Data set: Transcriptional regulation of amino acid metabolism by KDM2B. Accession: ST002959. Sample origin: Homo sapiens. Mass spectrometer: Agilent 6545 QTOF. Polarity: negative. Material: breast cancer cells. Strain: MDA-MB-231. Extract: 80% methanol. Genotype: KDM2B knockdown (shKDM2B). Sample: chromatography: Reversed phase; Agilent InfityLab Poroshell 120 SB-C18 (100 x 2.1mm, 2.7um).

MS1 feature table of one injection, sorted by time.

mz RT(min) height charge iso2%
371.0592 10.04 1.2e5 - -
257.1396 10.04 6.2e4 - -
367.0030 10.05 1.0e5 - -
292.0492 10.05 7.1e4 - -
267.0103 10.05 5.0e4 - -
310.0017 10.05 4.1e4 - -
255.0262 10.06 1.5e5 - -
411.0077 10.06 1.1e5 1 -
483.0080 10.06 4.9e4 1 -
752.1632 10.06 4.5e4 1 -
207.0292 10.06 4.3e4 - -
707.1044 10.06 4.1e4 1 -
98.9476 10.06 3.8e4 - -
250.0568 10.06 3.7e4 - -
466.1659 10.06 1.3e5 1 -
375.0294 10.06 1.2e5 1 -
434.0833 10.06 7.5e4 - -
724.1315 10.06 5.3e4 1 -
451.0238 10.06 5.1e4 1 -
244.1550 10.06 3.9e4 - -
866.9254 10.08 4.5e4 2 -
498.3302 10.08 3.8e4 - -
423.0295 10.09 4.0e4 1 -
381.0193 10.10 1.0e5 - -
265.0324 10.10 7.0e4 - -
299.0162 10.10 5.5e4 1 -
188.9969 10.10 4.3e4 - -
437.0077 10.10 4.0e4 - -
245.0016 10.11 1.3e5 - -
325.0124 10.11 6.5e4 1 -
443.2877 10.11 4.9e4 1 -
379.0409 10.11 3.6e4 - -
803.8419 10.13 1.2e5 2 -
203.1281 10.13 7.9e4 - -
281.1394 10.13 3.8e4 - -
257.0453 10.14 1.0e5 1 -
345.0383 10.14 3.8e4 - -
324.9929 10.15 6.9e4 - -
259.1183 10.15 6.1e4 - -
189.0179 10.15 4.5e4 - -
387.0098 10.15 3.8e4 - -
243.0057 10.15 3.6e4 - -
476.0928 10.16 2.8e5 1 9
376.1339 10.16 5.6e4 - -
522.1010 10.16 4.9e4 1 -
490.0876 10.16 2.9e5 1 39
319.0021 10.16 1.3e5 - -
390.2394 10.16 1.1e5 1 -
301.0115 10.16 1.1e5 - -
538.0632 10.16 5.1e4 - -
909.2282 10.16 4.3e4 1 -
409.0139 10.16 3.9e4 - -
279.0074 10.17 2.0e5 - -
756.4314 10.17 5.5e4 1 -
269.0419 10.17 5.3e4 - -
433.0317 10.17 3.6e4 - -
349.0131 10.18 8.9e4 - -
210.9990 10.18 5.0e4 - -
479.1674 10.20 5.3e4 1 -
229.1439 10.20 4.2e4 - -
448.1546 10.21 6.5e4 1 -
379.0033 10.21 4.0e4 - -
267.0099 10.21 4.0e4 - -
243.1234 10.22 2.0e5 1 -
194.0451 10.23 3.6e5 - -
461.1665 10.24 5.3e4 1 -
452.1497 10.24 4.4e4 1 -
299.1502 10.24 4.0e4 - -
257.1397 10.27 1.8e5 - -
325.0125 10.27 6.2e4 - -
297.0363 10.27 3.8e4 - -
191.0340 10.28 6.8e4 - -
245.1030 10.28 4.3e4 - -
265.0105 10.29 6.2e4 - -
502.2891 10.29 4.1e4 - -
448.1542 10.32 6.4e4 1 -
281.0055 10.33 4.7e4 - -
202.0185 10.33 4.4e4 - -
253.0101 10.36 7.6e4 - -
268.9854 10.37 9.8e4 - -
331.0222 10.37 6.3e4 - -
345.0385 10.38 4.1e4 - -
409.0138 10.38 3.8e4 - -
267.0906 10.39 2.1e5 1 -
1080.5184 10.40 4.1e4 2 -
1029.0057 10.40 4.1e4 2 -
297.0167 10.42 4.4e4 - -
409.0503 10.42 3.6e4 - -
229.1077 10.43 7.1e4 - -
245.1031 10.45 2.1e5 1 -
321.0175 10.46 1.0e5 - -
324.9928 10.46 5.9e4 - -
787.4139 10.48 2.2e5 2 -
792.4271 10.48 1.0e5 2 -
365.0246 10.48 9.6e4 - -
363.0290 10.48 6.5e4 - -
311.0146 10.48 5.3e4 - -
345.0177 10.48 4.3e4 - -
361.1504 10.48 3.9e4 1 -
201.1126 10.49 1.1e5 - -
325.0127 10.49 6.1e4 - -
379.0405 10.49 4.3e4 1 -
324.0170 10.49 3.7e4 - -
419.0164 10.50 3.9e4 - -
331.0224 10.53 5.6e4 - -
799.3698 10.53 4.7e4 1 -
509.2774 10.53 4.4e4 1 -
375.1655 10.53 2.1e5 1 5
288.9915 10.60 5.5e4 - -
258.1713 10.62 9.7e4 - -
333.0185 10.63 1.3e5 - -
209.0033 10.63 1.3e5 - -
267.0060 10.63 3.9e4 - -
257.1397 10.64 1.3e5 - -
287.0322 10.64 1.1e5 - -
677.3444 10.66 3.7e4 2 -
511.1330 10.67 1.4e5 1 7
680.3175 10.67 1.1e5 2 -
880.9240 10.68 2.5e5 2 -
229.1439 10.68 1.7e5 - -
319.0019 10.68 1.1e5 - -
459.0112 10.68 4.1e4 - -
315.0276 10.69 8.5e4 - -
313.0120 10.69 6.7e4 - -
375.1659 10.71 4.9e4 1 -
475.1828 10.73 1.2e5 - -
317.0069 10.76 6.8e4 - -
735.8669 10.77 9.8e4 2 -
265.9947 10.77 3.8e4 - -
447.0114 10.77 3.7e4 - -
459.0477 10.78 3.8e4 - -
255.0697 10.79 1.6e5 1 -
384.9938 10.79 6.9e4 1 -
360.2391 10.81 7.6e4 1 -
257.0023 10.81 3.6e4 - -
325.0128 10.82 7.4e4 1 -
365.1176 10.83 3.2e5 1 -
716.3622 10.84 7.9e4 1 10
319.0019 10.85 1.2e5 - -
229.0534 10.87 1.7e5 - -
941.4401 10.87 3.9e4 1 39
723.4289 10.88 1.4e5 1 12
284.9968 10.88 5.6e4 - -
992.4762 10.88 5.4e4 3 -
259.1549 10.90 7.2e4 - -
821.4190 10.92 1.1e5 1 15
365.0242 10.92 1.1e5 - -
292.9865 10.92 7.6e4 - -
375.1654 10.92 5.6e4 - -
377.0437 10.92 4.9e4 - -
310.9971 10.93 1.3e5 - -
300.9916 10.93 1.0e5 - -
353.0240 10.93 9.4e4 - -
325.0127 10.93 8.5e4 1 -
538.0635 10.93 6.4e4 - -
552.0906 10.93 4.3e4 - -
238.9945 10.94 1.9e5 - -
490.0878 10.94 1.7e5 1 49
909.2282 10.94 1.3e5 1 20
376.1339 10.94 1.3e5 - -
254.0305 10.94 1.2e5 - -
242.9853 10.94 7.6e4 - -
269.0217 10.94 6.2e4 - -
343.0032 10.94 5.9e4 - -
508.0319 10.94 5.7e4 - -
202.0185 10.94 5.3e4 - -
522.1013 10.94 5.0e4 - -
512.0699 10.94 5.2e4 - -
527.1693 10.94 5.0e4 - -
171.1016 10.95 4.4e4 - -
323.0138 10.96 3.5e5 - -
228.9896 10.96 6.4e4 - -
377.0248 10.96 4.2e4 - -
246.9810 10.97 1.7e5 - -
526.1661 10.97 1.6e5 - -
255.0262 10.97 1.3e5 1 -
399.0094 10.97 1.2e5 - -
423.1243 10.97 1.1e5 1 -
317.0233 10.97 7.2e4 - -
298.9960 10.98 5.6e4 - -
154.9915 10.98 4.5e4 - -
224.0710 10.98 3.7e4 - -
407.0353 11.01 4.0e4 - -
339.0083 11.02 1.6e5 - -
288.9916 11.02 9.5e4 - -
267.0066 11.02 5.4e4 - -
768.8528 11.02 5.2e4 2 -
259.1184 11.02 4.0e4 - -
625.3007 11.04 3.6e4 - -
224.9943 11.05 8.3e4 - -
357.1014 11.06 6.0e4 - -
409.0507 11.07 4.6e4 - -
245.1396 11.09 2.1e5 1 -
423.1241 11.09 6.8e4 - -
200.9973 11.09 4.7e4 - -
287.1401 11.10 7.0e4 1 -
418.9961 11.10 4.9e4 1 -
250.9944 11.11 7.6e4 - -
303.0076 11.12 1.2e5 - -
511.2563 11.12 5.9e4 1 -
202.0185 11.12 5.6e4 - -
187.0966 11.12 4.6e4 - -
273.0168 11.13 2.9e5 - -
259.1549 11.13 7.4e4 1 -
243.1603 11.13 6.3e4 1 -
435.0281 11.14 4.0e4 - -
227.1282 11.14 8.3e4 1 -
355.0205 11.15 3.6e5 - -
294.9822 11.15 2.8e5 - -
369.0349 11.15 1.5e5 - -
1154.2093 11.17 9.5e4 3 -
144.9907 11.18 1.4e5 - -
222.9993 11.18 1.1e5 - -
273.1346 11.18 9.4e4 - -
299.0154 11.18 4.8e4 - -
206.0165 11.18 4.7e4 - -
236.0411 11.19 7.8e4 - -
406.9971 11.19 4.0e4 - -
185.0812 11.20 4.5e4 - -
197.0025 11.20 4.3e4 - -
258.1714 11.24 1.2e5 - -
186.9977 11.24 5.1e4 - -
236.0959 11.25 1.4e5 - -
434.9919 11.25 4.1e4 - -
407.0351 11.25 4.0e4 - -
395.0153 11.26 5.9e4 - -
207.0040 11.26 5.3e4 - -
377.0247 11.26 5.2e4 - -
375.0086 11.26 4.4e4 - -
461.1928 11.26 4.2e4 - -
351.0087 11.27 1.9e5 - -
365.0244 11.27 1.1e5 - -
120.0442 11.27 9.3e4 - -
697.8710 11.27 6.4e4 2 -
293.0041 11.27 5.2e4 - -
267.0772 11.28 2.0e5 1 -
303.0550 11.28 1.6e5 - -
329.1605 11.28 3.7e4 - -
300.9916 11.33 1.2e5 - -
189.0352 11.35 6.5e4 - -
215.0415 11.35 3.6e4 - -
257.1397 11.36 3.0e5 1 -
713.4020 11.36 1.6e5 1 35
271.1556 11.36 4.4e4 - -
375.0281 11.36 4.4e4 - -
347.0334 11.37 7.7e4 - -
395.0345 11.37 7.0e4 1 -
99.0074 11.37 3.6e4 - -
409.0506 11.38 4.6e4 1 -
165.0374 11.40 7.0e4 - -
259.1185 11.40 4.6e4 - -
187.0966 11.41 6.9e4 - -
206.0165 11.41 4.2e4 - -
173.0269 11.42 9.1e4 - -
311.0133 11.42 7.2e4 - -
389.1816 11.42 6.8e4 1 -
376.9865 11.42 6.6e4 - -
441.0205 11.42 4.9e4 - -
356.0236 11.42 4.7e4 - -
206.0496 11.42 4.5e4 - -
319.0382 11.42 1.4e5 - -
247.0280 11.42 1.1e5 - -
185.1176 11.42 7.0e4 - -
229.0089 11.42 6.4e4 - -
479.0354 11.44 4.0e4 - -
383.0148 11.45 1.7e5 - -
324.9930 11.45 1.0e5 - -
215.1282 11.45 5.9e4 - -
368.9998 11.46 1.8e5 1 -
267.1351 11.46 6.8e4 1 -
178.1226 11.46 6.3e4 - -
345.0176 11.46 6.0e4 - -
221.1288 11.47 2.3e5 1 -
342.0073 11.47 4.5e4 - -
223.0971 11.48 2.3e5 1 -
289.0086 11.48 7.8e4 - -
298.9961 11.48 6.1e4 - -
367.0197 11.49 1.0e5 - -
302.0307 11.49 4.4e4 - -
315.1815 11.49 3.8e4 1 -
257.0020 11.50 4.8e4 - -
259.1549 11.50 4.4e4 - -
267.0061 11.52 6.5e4 - -
273.1346 11.52 6.2e4 - -
310.9960 11.52 5.8e4 - -
180.9879 11.53 5.8e4 - -
228.9897 11.53 5.2e4 - -
483.0288 11.53 4.3e4 1 -
271.1555 11.53 5.2e4 1 -
479.0165 11.53 4.4e4 - -
300.0628 11.55 1.5e5 - -
336.0393 11.55 1.2e5 - -
281.0026 11.55 1.2e5 - -
381.1675 11.55 1.2e5 1 -
244.9850 11.55 6.8e4 - -
346.0682 11.55 5.7e4 - -
338.0359 11.55 4.4e4 - -
487.0052 11.55 3.8e4 - -
278.9874 11.55 1.0e5 - -
413.0259 11.55 9.3e4 - -
343.0030 11.55 7.7e4 - -
411.0098 11.55 5.9e4 - -
411.0465 11.56 6.5e4 - -
241.1445 11.56 5.7e4 - -
102.9553 11.58 1.6e5 - -
944.4755 11.58 7.2e4 1 21
347.0134 11.58 6.7e4 - -
471.7335 11.58 4.3e4 2 -
409.0310 11.59 5.2e4 - -
489.1987 11.59 4.2e4 1 -
247.0002 11.60 1.0e5 - -
187.1329 11.60 6.7e4 - -
259.1183 11.60 6.0e4 - -
374.9902 11.61 6.0e4 - -
228.9897 11.61 4.1e4 - -
299.0127 11.63 4.7e4 - -
180.8987 11.65 4.8e4 - -
331.0021 11.67 7.8e4 - -
279.0066 11.68 7.3e4 - -
347.0335 11.68 7.1e4 - -
303.0076 11.69 1.3e5 - -
245.1395 11.69 5.9e4 - -
231.1599 11.69 3.6e4 - -
337.0290 11.70 2.2e5 - -
401.0054 11.70 1.8e5 - -
441.0191 11.70 4.0e4 - -
1034.5541 11.71 8.5e4 2 -
223.0193 11.71 7.8e4 - -
411.0467 11.71 5.9e4 - -
268.9853 11.72 8.5e4 1 -
321.0570 11.74 1.1e5 - -
252.9894 11.74 4.3e4 - -
229.0087 11.74 4.1e4 - -
209.0943 11.76 1.4e5 1 -
417.0000 11.76 1.1e5 - -
403.0210 11.76 1.0e5 - -
310.9951 11.76 6.1e4 - -
214.9930 11.76 5.0e4 - -
466.9980 11.77 5.8e4 - -
186.9977 11.77 5.1e4 - -
365.0236 11.78 1.2e5 - -
377.0248 11.78 6.2e4 - -
289.1656 11.79 7.1e4 - -
215.1282 11.81 2.1e5 - -
329.0043 11.83 1.6e5 - -
335.0133 11.83 1.3e5 - -
292.9868 11.83 6.7e4 - -
473.0263 11.83 4.5e4 1 -
188.9507 11.84 1.7e5 - -
259.1549 11.84 1.1e5 1 -
317.0232 11.84 8.9e4 - -
379.0397 11.85 7.6e4 - -
180.8987 11.85 4.7e4 - -
296.9976 11.87 3.3e5 - -
253.1080 11.87 1.3e5 1 -
511.0235 11.87 4.3e4 - -
228.9896 11.87 3.9e4 - -
451.0024 11.88 9.2e4 - -
271.1556 11.88 5.4e4 - -
403.1976 11.89 9.8e4 1 -
162.9976 11.89 3.8e4 - -
358.9955 11.90 3.2e5 1 -
264.1374 11.90 8.5e4 - -
296.1477 11.90 8.1e4 - -
273.1710 11.90 4.0e4 - -
278.9875 11.91 1.0e5 - -
421.1869 11.91 4.9e4 1 -
406.9967 11.92 6.9e4 - -
251.0539 11.92 5.5e4 - -
229.0087 11.92 4.3e4 - -
418.2344 11.93 2.0e5 1 -
431.0155 11.93 1.2e5 - -
293.0034 11.93 5.6e4 - -
187.0966 11.93 3.6e4 - -
372.2294 11.94 1.4e5 1 -
451.0387 11.94 1.2e5 - -
501.0200 11.94 5.1e4 - -
347.0132 11.95 7.4e4 - -
193.0898 11.95 7.2e4 - -
461.0444 11.95 6.6e4 - -
414.1518 11.95 4.2e4 - -
334.1412 11.95 4.0e4 - -
287.0123 11.97 1.1e5 - -
173.0269 11.98 1.0e5 - -
258.1714 11.98 8.0e4 - -
343.0032 11.99 1.7e5 - -
279.1270 11.99 1.3e5 - -
451.0024 11.99 1.0e5 - -
259.1549 11.99 1.0e5 1 -
215.1282 11.99 9.5e4 - -
417.0181 11.99 9.5e4 - -
343.1587 11.99 5.7e4 - -
405.0165 11.99 3.6e5 - -
326.9888 11.99 3.0e5 - -
361.0104 11.99 1.8e5 1 -
397.0300 11.99 1.2e5 - -
503.2143 11.99 1.1e5 1 -
273.1345 11.99 4.2e4 - -
293.1506 12.01 2.1e5 - -
339.1558 12.01 1.5e5 1 -
